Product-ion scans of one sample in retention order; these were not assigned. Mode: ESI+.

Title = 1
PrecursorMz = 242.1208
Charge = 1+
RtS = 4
idx	Product m/z	Int.
1	125.846	8
2	129.169	4
3	140.079	5
4	158.113	3
5	166.088	9
6	170.171	6
7	182.139	23
8	182.858	42
9	200.252	35
10	205.242	5
11	206.175	10
12	224.222	100
13	225.159	50
END

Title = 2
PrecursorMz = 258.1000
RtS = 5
idx	Product m/z	Int.
1	93.081	11
2	98.998	77
3	121.988	8
4	123.097	5
5	134.905	9
6	145.102	5
7	147.032	36
8	163.158	3
9	198.231	17
10	213.254	7
11	223.007	6
12	229.964	29
13	239.220	15
14	240.153	57
15	241.228	100
END

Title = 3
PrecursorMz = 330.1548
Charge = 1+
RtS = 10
idx	Product m/z	Int.
1	145.118	9
2	165.166	7
3	169.123	4
4	186.136	33
5	187.071	9
6	201.111	9
7	207.192	100
8	243.845	6
9	254.096	11
10	258.123	17
11	267.042	5
12	270.151	7
13	271.191	9
14	272.214	21
15	276.204	4
16	285.182	5
17	312.165	22
18	313.162	23
END

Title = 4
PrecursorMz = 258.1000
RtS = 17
idx	Product m/z	Int.
1	74.997	4
2	98.950	100
3	143.029	5
4	151.115	11
5	154.123	3
6	160.191	9
7	187.095	3
8	214.255	3
9	215.255	10
10	216.995	19
11	223.190	10
12	228.187	4
13	234.977	4
14	238.886	7
15	241.283	64
16	258.101	55
END

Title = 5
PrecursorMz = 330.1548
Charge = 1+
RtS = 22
idx	Product m/z	Int.
1	146.135	4
2	148.128	5
3	185.935	39
4	186.999	7
5	206.993	100
6	210.074	5
7	245.023	8
8	253.021	8
9	258.132	10
10	267.201	5
11	270.114	16
12	272.116	14
13	284.869	14
14	288.745	5
15	295.162	6
16	298.237	4
17	312.142	9
18	313.160	30
END

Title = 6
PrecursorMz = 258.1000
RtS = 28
idx	Product m/z	Int.
1	81.037	4
2	93.088	9
3	98.930	100
4	111.093	4
5	142.165	5
6	153.124	4
7	178.981	4
8	186.173	8
9	198.236	9
10	199.156	3
11	205.168	5
12	216.845	37
13	218.778	8
14	223.125	6
15	230.139	13
16	240.171	64
17	241.259	48
18	241.888	11
END

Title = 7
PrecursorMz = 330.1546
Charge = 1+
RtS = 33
idx	Product m/z	Int.
1	136.049	8
2	145.066	18
3	162.004	5
4	165.152	8
5	167.103	4
6	186.058	35
7	188.107	5
8	207.105	100
9	245.022	10
10	252.138	8
11	258.131	16
12	270.302	19
13	271.270	6
14	272.206	13
15	289.030	8
16	301.955	4
17	312.314	24
18	313.145	39
END

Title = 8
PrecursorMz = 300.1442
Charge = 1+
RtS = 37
idx	Product m/z	Int.
1	100.074	6
2	111.939	5
3	119.030	5
4	120.078	5
5	127.971	6
6	197.077	12
7	212.125	8
8	236.212	5
9	237.961	4
10	239.045	5
11	240.189	6
12	253.125	9
13	254.052	7
14	258.130	5
15	264.252	4
16	269.249	7
17	282.197	76
18	283.065	100
END

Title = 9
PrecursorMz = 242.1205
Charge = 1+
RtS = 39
idx	Product m/z	Int.
1	81.035	5
2	106.021	8
3	164.189	9
4	178.118	5
5	182.145	54
6	183.221	21
7	187.118	6
8	196.193	21
9	197.110	10
10	198.095	25
11	200.879	39
12	205.852	5
13	207.068	17
14	208.024	5
15	210.264	10
16	224.056	100
17	225.207	49
18	227.173	8
END

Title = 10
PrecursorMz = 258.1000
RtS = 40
idx	Product m/z	Int.
1	70.895	7
2	98.908	90
3	137.967	5
4	156.030	7
5	160.021	12
6	162.008	5
7	163.794	5
8	168.006	6
9	186.073	6
10	197.144	8
11	198.250	26
12	216.195	13
13	216.963	32
14	222.069	7
15	226.126	9
16	240.131	23
17	241.120	100
18	241.736	12
END

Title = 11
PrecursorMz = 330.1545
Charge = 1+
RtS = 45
idx	Product m/z	Int.
1	101.092	5
2	145.066	14
3	165.010	7
4	185.976	51
5	187.101	11
6	207.042	100
7	219.216	6
8	250.113	9
9	258.208	18
10	270.124	9
11	272.113	33
12	284.290	5
13	285.000	5
14	295.241	10
15	302.748	7
16	311.339	5
17	312.201	20
18	313.171	49
END

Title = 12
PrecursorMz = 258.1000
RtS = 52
idx	Product m/z	Int.
1	98.952	48
2	128.990	4
3	130.032	6
4	134.928	4
5	154.048	6
6	168.074	5
7	170.898	4
8	174.043	3
9	201.051	4
10	212.163	19
11	213.079	10
12	215.982	6
13	216.993	35
14	240.191	42
15	241.190	100
END

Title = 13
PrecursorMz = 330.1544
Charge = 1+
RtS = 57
idx	Product m/z	Int.
1	165.113	5
2	176.893	6
3	186.078	39
4	200.050	5
5	207.146	100
6	239.149	4
7	245.115	6
8	253.167	5
9	254.248	6
10	258.289	7
11	267.028	4
12	268.314	9
13	269.228	12
14	272.275	20
15	289.091	5
16	295.052	14
17	312.189	24
18	313.122	20
END

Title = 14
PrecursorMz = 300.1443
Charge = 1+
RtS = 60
idx	Product m/z	Int.
1	106.001	6
2	109.019	8
3	166.171	7
4	179.173	5
5	181.096	6
6	184.178	8
7	184.999	8
8	193.183	5
9	241.112	13
10	254.176	11
11	255.223	10
12	256.034	10
13	258.097	10
14	258.935	6
15	263.985	21
16	265.224	13
17	282.144	85
18	283.057	100
END

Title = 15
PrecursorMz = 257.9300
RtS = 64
idx	Product m/z	Int.
1	71.007	7
2	97.888	12
3	98.976	21
4	123.122	7
5	124.093	7
6	139.940	7
7	163.129	9
8	195.114	16
9	197.242	24
10	198.068	26
11	199.100	13
12	214.171	15
13	221.898	9
14	230.110	8
15	234.867	7
16	239.005	25
17	240.191	94
18	241.018	100
END

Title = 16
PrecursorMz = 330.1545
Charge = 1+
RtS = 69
idx	Product m/z	Int.
1	145.014	8
2	186.160	30
3	207.262	100
4	244.926	5
5	251.951	7
6	258.058	13
7	266.789	4
8	268.293	4
9	269.307	11
10	270.260	5
11	271.085	6
12	272.269	5
13	285.341	4
14	288.914	5
15	290.027	4
16	312.387	19
17	313.315	24
18	321.399	7
END

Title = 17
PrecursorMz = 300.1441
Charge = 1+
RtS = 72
idx	Product m/z	Int.
1	137.165	11
2	139.084	9
3	140.088	8
4	142.015	20
5	168.111	16
6	224.168	16
7	225.051	8
8	226.173	11
9	240.196	16
10	241.085	9
11	242.048	10
12	243.195	9
13	254.280	13
14	258.216	21
15	265.281	17
16	282.280	68
17	283.121	100
18	283.858	13
END

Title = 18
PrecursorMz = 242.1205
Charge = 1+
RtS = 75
idx	Product m/z	Int.
1	110.992	9
2	114.100	5
3	141.889	10
4	163.105	9
5	169.023	9
6	180.881	4
7	182.096	27
8	183.079	5
9	184.102	3
10	186.044	14
11	187.988	3
12	196.150	16
13	197.901	8
14	200.254	12
15	210.107	4
16	214.146	4
17	224.096	100
18	225.056	41
END

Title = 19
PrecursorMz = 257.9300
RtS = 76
idx	Product m/z	Int.
1	80.970	5
2	83.087	4
3	120.087	6
4	164.018	16
5	168.090	15
6	200.217	6
7	212.024	20
8	213.052	20
9	213.927	14
10	216.970	73
11	223.114	9
12	225.183	4
13	229.214	5
14	230.189	11
15	234.901	8
16	240.160	36
17	241.022	100
18	244.245	6
END

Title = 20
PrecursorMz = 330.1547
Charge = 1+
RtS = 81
idx	Product m/z	Int.
1	145.023	10
2	165.062	3
3	186.064	32
4	187.059	3
5	196.117	3
6	207.143	100
7	233.120	8
8	254.067	3
9	256.025	4
10	258.200	6
11	259.302	4
12	270.157	10
13	270.990	7
14	272.220	12
15	279.102	3
16	289.132	5
17	312.175	18
18	313.169	27
END

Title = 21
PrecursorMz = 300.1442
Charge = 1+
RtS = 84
idx	Product m/z	Int.
1	97.997	9
2	114.128	6
3	123.064	8
4	165.077	10
5	167.989	12
6	175.183	6
7	195.151	8
8	210.172	6
9	212.097	7
10	215.038	10
11	216.144	7
12	240.965	8
13	242.119	5
14	243.223	8
15	254.225	21
16	265.226	25
17	282.329	100
18	283.178	90
END

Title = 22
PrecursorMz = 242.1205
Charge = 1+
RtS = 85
idx	Product m/z	Int.
1	88.029	6
2	150.076	20
3	156.183	8
4	179.789	13
5	182.117	44
6	183.168	13
7	189.130	10
8	194.085	8
9	196.195	26
10	200.230	10
11	200.941	34
12	206.218	10
13	210.234	15
14	213.033	7
15	214.083	8
16	223.099	12
17	224.146	100
18	225.123	35
END

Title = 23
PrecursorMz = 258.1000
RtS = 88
idx	Product m/z	Int.
1	98.971	61
2	111.071	10
3	112.022	4
4	127.099	3
5	140.002	3
6	152.095	5
7	167.991	14
8	184.927	4
9	186.015	4
10	199.079	6
11	214.164	10
12	216.982	42
13	223.167	14
14	226.277	13
15	229.056	3
16	230.087	5
17	240.014	58
18	241.027	100
END

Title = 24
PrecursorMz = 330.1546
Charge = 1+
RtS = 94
idx	Product m/z	Int.
1	155.004	5
2	164.923	6
3	183.216	5
4	186.013	40
5	187.096	7
6	207.177	100
7	244.969	9
8	254.265	9
9	269.287	6
10	271.228	10
11	272.224	19
12	284.298	7
13	285.293	6
14	286.078	5
15	289.007	5
16	295.344	7
17	312.025	26
18	313.218	51
END

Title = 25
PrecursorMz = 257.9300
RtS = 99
idx	Product m/z	Int.
1	99.111	33
2	141.165	5
3	143.126	4
4	156.123	3
5	181.090	10
6	184.218	6
7	186.092	14
8	200.052	4
9	216.947	58
10	229.144	6
11	235.000	7
12	239.088	12
13	240.107	66
14	241.198	100
END

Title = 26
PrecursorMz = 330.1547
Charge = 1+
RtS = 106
idx	Product m/z	Int.
1	123.972	5
2	144.812	11
3	165.103	10
4	185.999	24
5	186.959	9
6	207.056	100
7	213.252	9
8	245.065	9
9	256.179	11
10	269.252	8
11	270.188	12
12	271.191	10
13	272.233	11
14	295.080	20
15	306.921	8
16	311.677	6
17	312.336	23
18	313.193	32
END

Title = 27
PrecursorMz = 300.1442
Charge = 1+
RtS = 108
idx	Product m/z	Int.
1	106.143	6
2	114.027	4
3	168.110	10
4	178.966	9
5	212.042	5
6	234.187	5
7	239.972	19
8	244.055	5
9	254.110	8
10	254.961	6
11	257.234	7
12	259.069	6
13	265.199	9
14	272.078	6
15	278.696	11
16	281.281	5
17	282.080	26
18	283.067	100
END

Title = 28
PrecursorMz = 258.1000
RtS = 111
idx	Product m/z	Int.
1	86.073	6
2	98.941	100
3	122.081	12
4	129.889	6
5	152.842	7
6	164.918	8
7	170.123	7
8	171.019	12
9	185.827	11
10	194.153	12
11	198.090	14
12	214.868	15
13	217.249	32
14	222.153	27
15	223.093	8
16	229.162	10
17	240.198	95
18	241.184	84
END

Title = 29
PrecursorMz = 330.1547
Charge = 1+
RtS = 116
idx	Product m/z	Int.
1	73.088	4
2	138.144	3
3	155.053	7
4	181.124	4
5	183.209	4
6	185.956	23
7	187.027	7
8	207.093	100
9	245.089	3
10	255.306	3
11	256.167	6
12	267.026	8
13	272.283	6
14	284.332	5
15	295.159	6
16	312.203	18
17	313.170	20
END

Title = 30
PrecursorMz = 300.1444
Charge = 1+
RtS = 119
idx	Product m/z	Int.
1	106.053	2
2	111.090	1
3	114.138	2
4	198.135	1
5	200.040	1
6	215.050	1
7	220.277	1
8	225.159	2
9	240.197	2
10	241.219	3
11	254.220	1
12	259.236	1
13	264.772	1
14	283.213	32
15	300.146	100
END

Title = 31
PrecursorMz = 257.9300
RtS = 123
idx	Product m/z	Int.
1	98.993	42
2	115.001	9
3	119.017	7
4	123.107	8
5	129.964	10
6	154.939	16
7	163.135	12
8	165.022	9
9	184.090	7
10	186.936	6
11	195.778	7
12	197.219	25
13	198.113	19
14	225.112	8
15	226.107	15
16	239.207	41
17	240.181	40
18	241.152	100
END

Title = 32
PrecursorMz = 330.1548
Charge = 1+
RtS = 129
idx	Product m/z	Int.
1	135.113	3
2	142.060	3
3	145.094	4
4	169.042	4
5	186.118	17
6	187.081	6
7	207.191	66
8	254.177	3
9	256.238	7
10	268.291	4
11	271.194	5
12	272.102	11
13	295.238	6
14	306.832	6
15	312.199	17
16	313.120	34
17	315.035	3
18	330.154	100
END

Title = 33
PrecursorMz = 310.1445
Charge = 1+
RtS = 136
idx	Product m/z	Int.
1	205.098	3
2	206.144	4
3	233.201	15
4	234.136	46
5	249.157	5
6	250.209	7
7	266.209	6
8	267.180	4
9	274.206	6
10	277.145	100
11	278.133	72
12	280.124	20
13	282.150	3
14	292.137	27
15	293.072	7
END

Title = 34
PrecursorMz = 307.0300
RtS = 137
idx	Product m/z	Int.
1	127.015	51
2	151.016	13
3	181.026	100
4	195.042	11
5	220.068	4
6	238.079	5
7	307.034	100
END

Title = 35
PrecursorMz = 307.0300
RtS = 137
idx	Product m/z	Int.
1	119.970	4
2	126.952	29
3	150.962	5
4	166.996	24
5	180.928	100
6	194.969	16
7	209.082	4
8	220.040	4
9	238.159	9
10	243.170	3
11	247.025	4
12	261.091	10
13	264.113	7
14	275.103	7
15	276.964	3
16	288.118	4
17	289.050	46
18	290.067	6
END

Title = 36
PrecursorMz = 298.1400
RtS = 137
idx	Product m/z	Int.
1	157.072	6
2	163.095	23
3	164.101	35
4	165.107	5
5	218.100	12
6	219.107	24
7	220.113	6
8	222.107	12
9	222.129	12
10	223.113	5
11	247.102	4
12	248.108	4
13	251.133	12
14	252.139	6
15	265.112	55
16	266.118	100
END

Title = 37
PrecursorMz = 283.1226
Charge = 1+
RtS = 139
idx	Product m/z	Int.
1	89.039	13
2	132.991	21
3	177.059	20
4	179.094	13
5	195.089	6
6	223.088	4
7	237.108	41
8	239.119	3
9	251.030	100
10	265.068	62
END

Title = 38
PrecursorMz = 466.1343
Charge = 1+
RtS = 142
idx	Product m/z	Int.
1	114.066	100
2	127.015	18
3	197.057	9
4	227.068	54
5	353.076	7
END

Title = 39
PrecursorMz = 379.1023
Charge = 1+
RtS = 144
idx	Product m/z	Int.
1	113.981	4
2	176.134	4
3	238.032	10
4	239.061	9
5	250.146	12
6	263.092	7
7	265.172	12
8	266.071	10
9	272.123	8
10	304.219	4
11	321.029	100
12	333.258	4
13	335.288	8
14	336.046	4
15	346.241	12
16	347.218	25
17	361.261	28
18	362.213	8
END

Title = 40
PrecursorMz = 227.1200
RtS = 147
idx	Product m/z	Int.
1	101.060	3
2	114.066	65
3	127.015	100
4	137.069	5
5	166.059	16
6	167.053	6
7	167.063	10
8	167.079	16
9	179.046	3
END

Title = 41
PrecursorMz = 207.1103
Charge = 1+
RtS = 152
idx	Product m/z	Int.
1	116.002	72
2	133.137	9
3	137.082	16
4	142.984	100
5	145.124	24
6	163.208	5
7	165.111	13
8	175.171	46
9	177.015	11
10	179.081	13
11	188.097	22
12	189.039	29
END

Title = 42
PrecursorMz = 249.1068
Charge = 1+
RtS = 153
idx	Product m/z	Int.
1	136.048	100
2	189.075	6
3	249.105	10
END

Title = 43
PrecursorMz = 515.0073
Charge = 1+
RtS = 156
idx	Product m/z	Int.
1	104.992	34
2	186.995	100
3	268.998	52
END

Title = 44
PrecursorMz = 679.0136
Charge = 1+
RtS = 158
idx	Product m/z	Int.
1	104.992	12
2	186.995	49
3	268.998	100
4	350.918	5
END

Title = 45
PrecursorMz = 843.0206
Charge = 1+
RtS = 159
idx	Product m/z	Int.
1	514.956	28
2	596.952	8
3	677.635	4
4	678.941	100
5	760.935	40
END

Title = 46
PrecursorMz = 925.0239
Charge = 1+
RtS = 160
idx	Product m/z	Int.
1	514.918	6
2	596.897	18
3	679.018	12
4	760.249	13
5	760.937	94
6	841.427	5
7	842.843	100
END

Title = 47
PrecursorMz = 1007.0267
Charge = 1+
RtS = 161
idx	Product m/z	Int.
1	514.957	3
2	678.915	13
3	760.793	8
4	842.822	100
5	924.828	23
END

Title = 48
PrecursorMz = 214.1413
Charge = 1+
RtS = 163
idx	Product m/z	Int.
1	138.050	12
2	150.114	75
3	151.076	100
4	153.092	13
5	179.105	3
6	182.234	12
7	186.162	11
8	195.106	16
9	196.194	19
10	197.097	5
END

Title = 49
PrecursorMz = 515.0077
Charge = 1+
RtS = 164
idx	Product m/z	Int.
1	104.992	33
2	186.995	100
3	268.999	48
END

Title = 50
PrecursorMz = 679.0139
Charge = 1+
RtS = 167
idx	Product m/z	Int.
1	104.992	12
2	186.995	50
3	268.919	3
4	268.998	100
5	350.918	4
END

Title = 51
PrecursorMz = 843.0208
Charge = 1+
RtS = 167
idx	Product m/z	Int.
1	514.859	29
2	596.843	8
3	678.829	100
4	760.835	36
END

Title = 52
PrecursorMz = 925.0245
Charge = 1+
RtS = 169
idx	Product m/z	Int.
1	514.952	6
2	596.853	14
3	678.838	13
4	760.807	93
5	841.431	3
6	842.843	100
END

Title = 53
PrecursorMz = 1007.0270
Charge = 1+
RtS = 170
idx	Product m/z	Int.
1	678.830	13
2	760.829	8
3	842.845	100
4	924.829	25
END

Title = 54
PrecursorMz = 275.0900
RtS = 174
idx	Product m/z	Int.
1	125.057	100
2	128.953	15
3	143.068	15
4	173.024	25
5	275.092	20
END

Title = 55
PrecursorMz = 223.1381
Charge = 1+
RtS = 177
idx	Product m/z	Int.
1	110.064	6
2	124.938	29
3	135.097	11
4	149.102	8
5	159.086	5
6	161.101	18
7	162.107	100
8	163.081	29
9	163.108	15
10	163.119	20
11	164.101	11
12	164.930	24
13	164.957	8
14	165.096	19
15	181.102	7
16	189.096	13
17	190.102	21
18	191.112	65
END

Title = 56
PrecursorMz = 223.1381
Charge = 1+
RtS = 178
idx	Product m/z	Int.
1	75.067	12
2	163.073	11
3	191.080	100
END

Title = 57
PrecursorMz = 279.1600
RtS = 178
idx	Product m/z	Int.
1	146.063	100
2	149.023	8
END

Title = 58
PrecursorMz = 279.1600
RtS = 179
idx	Product m/z	Int.
1	134.052	4
2	145.961	100
3	148.941	17
4	204.966	70
5	247.173	6
6	261.105	8
END

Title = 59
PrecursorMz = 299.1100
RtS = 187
idx	Product m/z	Int.
1	137.095	12
2	167.166	26
3	197.027	11
4	199.057	13
5	211.165	18
6	217.072	13
7	225.029	12
8	239.118	50
9	249.079	13
10	253.310	31
11	256.159	12
12	257.214	22
13	263.217	32
14	267.158	83
15	271.162	44
16	280.308	12
17	281.170	100
18	282.212	21
END

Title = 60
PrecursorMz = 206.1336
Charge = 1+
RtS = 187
idx	Product m/z	Int.
1	107.869	5
2	123.973	10
3	137.073	7
4	148.095	23
5	149.003	9
6	160.998	4
7	163.122	11
8	164.114	5
9	165.121	100
10	169.032	5
11	175.142	31
12	175.966	9
13	178.161	46
14	187.118	4
15	188.158	16
16	188.968	12
17	190.099	7
18	191.166	7
END

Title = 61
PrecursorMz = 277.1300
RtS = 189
idx	Product m/z	Int.
1	149.197	8
2	157.069	10
3	172.213	11
4	181.122	9
5	188.226	7
6	201.219	6
7	203.005	100
8	217.105	12
9	218.205	8
10	219.228	39
11	231.224	15
12	233.121	9
13	235.143	7
14	241.290	8
15	245.160	27
16	249.031	7
17	259.204	40
18	260.117	9
END

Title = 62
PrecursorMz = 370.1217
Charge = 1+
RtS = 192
idx	Product m/z	Int.
1	155.971	8
2	167.002	4
3	202.066	4
4	284.835	6
5	294.007	14
6	306.852	3
7	322.092	100
8	323.200	5
9	337.071	4
10	338.030	40
11	352.150	6
12	353.058	4
END

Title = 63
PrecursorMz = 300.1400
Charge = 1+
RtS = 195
idx	Product m/z	Int.
1	99.037	17
2	146.101	22
3	154.102	22
4	164.984	38
5	168.090	22
6	171.932	14
7	184.097	14
8	188.165	18
9	200.050	15
10	211.235	13
11	240.277	14
12	241.047	21
13	241.920	20
14	254.237	20
15	257.313	12
16	268.196	49
17	282.197	91
18	283.156	100
END

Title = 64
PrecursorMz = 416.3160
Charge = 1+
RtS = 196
idx	Product m/z	Int.
1	167.941	10
2	192.126	8
3	202.116	9
4	206.229	8
5	288.109	13
6	339.242	8
7	352.295	11
8	356.196	23
9	357.124	22
10	358.132	14
11	373.127	13
12	380.077	18
13	381.061	10
14	384.090	100
15	385.132	20
16	398.228	40
17	399.132	79
18	400.008	12
END

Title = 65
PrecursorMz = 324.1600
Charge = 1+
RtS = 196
idx	Product m/z	Int.
1	208.127	7
2	217.102	5
3	226.885	3
4	231.106	6
5	232.113	10
6	233.123	5
7	259.101	10
8	260.108	24
9	263.133	20
10	291.128	100
11	292.133	14
12	292.170	3
13	294.149	15
14	324.160	84
END

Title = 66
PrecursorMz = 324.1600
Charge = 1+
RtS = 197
idx	Product m/z	Int.
1	108.953	7
2	246.152	10
3	247.240	9
4	248.157	15
5	249.119	4
6	260.118	4
7	261.270	4
8	262.216	26
9	263.208	7
10	264.180	8
11	265.213	4
12	279.078	4
13	280.099	33
14	291.111	100
15	292.128	42
16	294.186	10
17	306.261	20
18	307.140	14
END

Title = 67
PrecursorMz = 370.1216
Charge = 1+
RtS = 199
idx	Product m/z	Int.
1	149.997	4
2	156.005	9
3	157.004	3
4	167.087	4
5	202.076	3
6	294.131	13
7	322.183	100
8	323.180	5
9	337.294	8
10	338.201	39
11	352.257	3
12	370.120	49
END

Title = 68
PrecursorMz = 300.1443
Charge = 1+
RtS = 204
idx	Product m/z	Int.
1	112.110	12
2	115.072	10
3	123.166	92
4	164.920	10
5	168.073	58
6	171.159	11
7	216.186	12
8	225.084	9
9	235.287	10
10	239.295	19
11	240.205	28
12	244.213	11
13	254.231	19
14	255.184	20
15	256.230	15
16	268.087	72
17	282.210	100
18	283.070	53
END

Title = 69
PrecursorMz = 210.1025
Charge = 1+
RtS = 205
idx	Product m/z	Int.
1	81.108	6
2	127.093	5
3	135.136	5
4	136.151	12
5	149.950	15
6	151.046	12
7	164.138	14
8	167.040	13
9	168.079	52
10	175.175	4
11	176.949	11
12	178.099	15
13	178.869	3
14	180.091	11
15	182.082	8
16	183.042	4
17	192.094	100
18	193.161	32
END

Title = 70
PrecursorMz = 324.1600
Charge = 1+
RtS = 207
idx	Product m/z	Int.
1	202.103	3
2	208.127	7
3	217.102	6
4	226.886	4
5	231.107	5
6	232.113	11
7	233.122	5
8	259.101	11
9	260.107	22
10	263.132	22
11	291.128	100
12	292.134	16
13	294.149	14
14	324.160	45
END

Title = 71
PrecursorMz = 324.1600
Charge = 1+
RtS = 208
idx	Product m/z	Int.
1	225.185	4
2	229.105	3
3	248.136	4
4	260.185	13
5	263.298	14
6	277.267	3
7	278.244	4
8	279.312	7
9	288.292	4
10	289.214	6
11	291.159	100
12	292.216	51
13	293.122	7
14	294.329	11
15	296.155	4
16	306.188	23
17	307.187	23
END

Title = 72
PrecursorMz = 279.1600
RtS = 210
idx	Product m/z	Int.
1	146.064	5
2	149.023	100
3	201.047	5
4	260.862	6
END

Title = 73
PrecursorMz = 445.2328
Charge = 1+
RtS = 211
idx	Product m/z	Int.
1	135.079	13
2	162.086	11
3	253.193	20
4	271.205	100
5	284.871	60
6	300.142	15
7	348.951	10
8	364.837	23
9	385.299	27
10	402.836	21
END

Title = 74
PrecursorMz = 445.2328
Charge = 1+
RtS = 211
idx	Product m/z	Int.
1	133.063	10
2	253.268	15
3	271.053	70
4	278.957	12
5	309.053	10
6	346.768	21
7	355.115	10
8	384.794	25
9	387.226	24
10	399.338	13
11	403.053	15
12	409.239	23
13	412.225	11
14	413.153	45
15	427.067	70
16	428.143	29
17	429.006	100
18	436.674	20
END

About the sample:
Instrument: LTQ Velos ETD
Run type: pooled QC
Method: LC-MS/MS lipidomics, positive mode
Dataset: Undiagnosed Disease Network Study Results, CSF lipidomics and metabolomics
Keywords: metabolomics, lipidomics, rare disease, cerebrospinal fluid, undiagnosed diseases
